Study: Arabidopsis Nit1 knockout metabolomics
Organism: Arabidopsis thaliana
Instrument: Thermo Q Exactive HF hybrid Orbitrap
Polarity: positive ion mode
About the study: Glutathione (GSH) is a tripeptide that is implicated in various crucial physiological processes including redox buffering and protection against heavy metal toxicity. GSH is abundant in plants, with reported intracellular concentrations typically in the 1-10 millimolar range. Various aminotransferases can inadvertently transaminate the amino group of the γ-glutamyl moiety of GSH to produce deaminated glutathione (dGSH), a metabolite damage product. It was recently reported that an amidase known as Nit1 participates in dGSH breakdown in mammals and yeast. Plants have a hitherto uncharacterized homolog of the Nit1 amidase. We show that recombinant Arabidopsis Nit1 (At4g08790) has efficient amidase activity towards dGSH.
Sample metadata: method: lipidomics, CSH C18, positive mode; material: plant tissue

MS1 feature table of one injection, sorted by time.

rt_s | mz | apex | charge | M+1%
318 | 794.5678 | 1.0e6 | 1 | 51
318 | 575.5047 | 8.9e5 | 1 | 46
318 | 792.5626 | 7.7e5 | 1 | 51
318 | 193.1430 | 6.3e5 | - | -
318 | 673.4809 | 4.9e5 | - | -
318 | 797.5199 | 4.9e5 | - | -
318 | 580.4943 | 3.3e6 | 1 | 46
318 | 695.4644 | 6.0e5 | - | -
319 | 185.6313 | 2.3e6 | - | -
319 | 236.1679 | 1.7e6 | - | -
319 | 601.5190 | 1.4e6 | 1 | 49
319 | 131.1626 | 1.3e6 | - | -
319 | 185.8821 | 1.0e6 | - | -
319 | 585.4509 | 7.4e5 | - | -
319 | 747.6100 | 6.7e5 | 1 | 60
319 | 413.2669 | 5.7e5 | - | -
320 | 611.5562 | 4.6e6 | - | -
320 | 905.5805 | 4.6e6 | 1 | 59
320 | 758.5702 | 4.2e6 | 1 | 45
320 | 756.5545 | 3.7e6 | 1 | 43
320 | 887.5674 | 3.2e6 | 1 | 47
320 | 751.5338 | 3.1e6 | 1 | 46
320 | 680.5991 | 2.9e6 | 1 | 55
320 | 746.5761 | 2.5e6 | 1 | 50
320 | 888.6317 | 2.5e6 | 1 | 53
320 | 185.6367 | 1.5e6 | - | -
320 | 765.6185 | 1.3e6 | 1 | 58
320 | 814.6286 | 1.3e6 | 1 | 36
320 | 745.5936 | 1.3e6 | - | -
320 | 611.4651 | 1.2e6 | 1 | 46
320 | 436.3426 | 1.1e6 | 1 | 34
320 | 664.6041 | 1.1e6 | 1 | 52
320 | 800.6554 | 1.1e6 | 1 | 61
320 | 714.5072 | 1.0e6 | 1 | 42
320 | 583.4160 | 9.6e5 | 1 | 42
320 | 820.5829 | 8.6e5 | 1 | 64
320 | 852.6118 | 7.9e5 | 1 | 38
320 | 691.5108 | 7.9e5 | - | -
320 | 816.6511 | 7.6e5 | - | -
320 | 933.5743 | 7.6e5 | 1 | 51
320 | 769.4889 | 7.5e5 | - | -
320 | 605.5154 | 7.1e5 | - | -
320 | 185.8874 | 6.8e5 | - | -
320 | 187.0578 | 6.5e5 | - | -
320 | 770.4908 | 6.0e5 | - | -
320 | 904.5680 | 5.8e5 | - | -
320 | 888.5033 | 5.7e5 | - | -
320 | 688.4920 | 5.6e5 | 1 | 45
320 | 129.1024 | 5.5e5 | - | -
320 | 972.6780 | 5.0e5 | 1 | 69
320 | 786.6014 | 4.9e6 | 1 | 43
320 | 324.2174 | 4.7e6 | 1 | 25
320 | 812.5808 | 1.3e6 | 1 | 52
320 | 478.3900 | 5.7e5 | - | -
320 | 188.0550 | 5.1e5 | - | -
320 | 786.5053 | 6.9e5 | 1 | 47
320 | 605.5504 | 5.8e5 | - | -
321 | 233.1125 | 5.2e5 | - | -
321 | 406.7942 | 1.4e6 | 2 | 50
322 | 141.0006 | 3.8e6 | - | -
322 | 301.1412 | 1.9e6 | 1 | 21
322 | 445.3682 | 1.4e6 | 1 | 34
322 | 236.0742 | 1.0e6 | - | -
322 | 214.0804 | 1.0e6 | - | -
323 | 551.5047 | 1.1e6 | 1 | 40
323 | 350.2548 | 5.8e5 | - | -
323 | 214.0743 | 4.9e5 | - | -
323 | 484.4519 | 2.1e6 | 1 | 39
323 | 512.4836 | 5.1e5 | 1 | 35
323 | 612.5595 | 2.0e6 | 1 | 17
323 | 815.5656 | 1.9e6 | 1 | 45
323 | 629.5666 | 1.8e6 | 1 | 45
323 | 522.5979 | 1.7e6 | 1 | 37
323 | 567.4207 | 1.4e6 | 1 | 38
323 | 692.6363 | 7.7e5 | 1 | 71
323 | 669.5595 | 6.8e5 | 1 | 56
324 | 214.1021 | 1.2e6 | - | -
324 | 217.0889 | 1.0e6 | - | -
324 | 219.0479 | 7.1e5 | - | -
324 | 131.1625 | 1.4e6 | - | -
324 | 653.4550 | 7.4e5 | 1 | 59
324 | 214.1057 | 5.2e5 | - | -
325 | 788.6261 | 4.5e6 | 1 | 43
325 | 615.4994 | 3.3e6 | 1 | 44
325 | 810.6093 | 2.1e6 | 1 | 48
325 | 659.5365 | 1.1e6 | - | -
325 | 158.1284 | 9.1e5 | - | -
325 | 597.4878 | 7.8e5 | - | -
325 | 538.5199 | 6.9e5 | - | -
325 | 158.1326 | 5.7e5 | - | -
325 | 806.5329 | 5.1e5 | - | -
325 | 335.2586 | 5.0e5 | - | -
325 | 626.5728 | 5.8e5 | - | -
326 | 760.6503 | 2.6e6 | 1 | 47
326 | 760.7144 | 6.2e5 | - | -
326 | 931.5602 | 6.2e5 | 1 | 63
326 | 814.6426 | 1.4e6 | - | -
326 | 489.3944 | 1.4e6 | 1 | 29
326 | 771.5806 | 7.8e5 | - | -
326 | 774.5366 | 6.4e5 | - | -
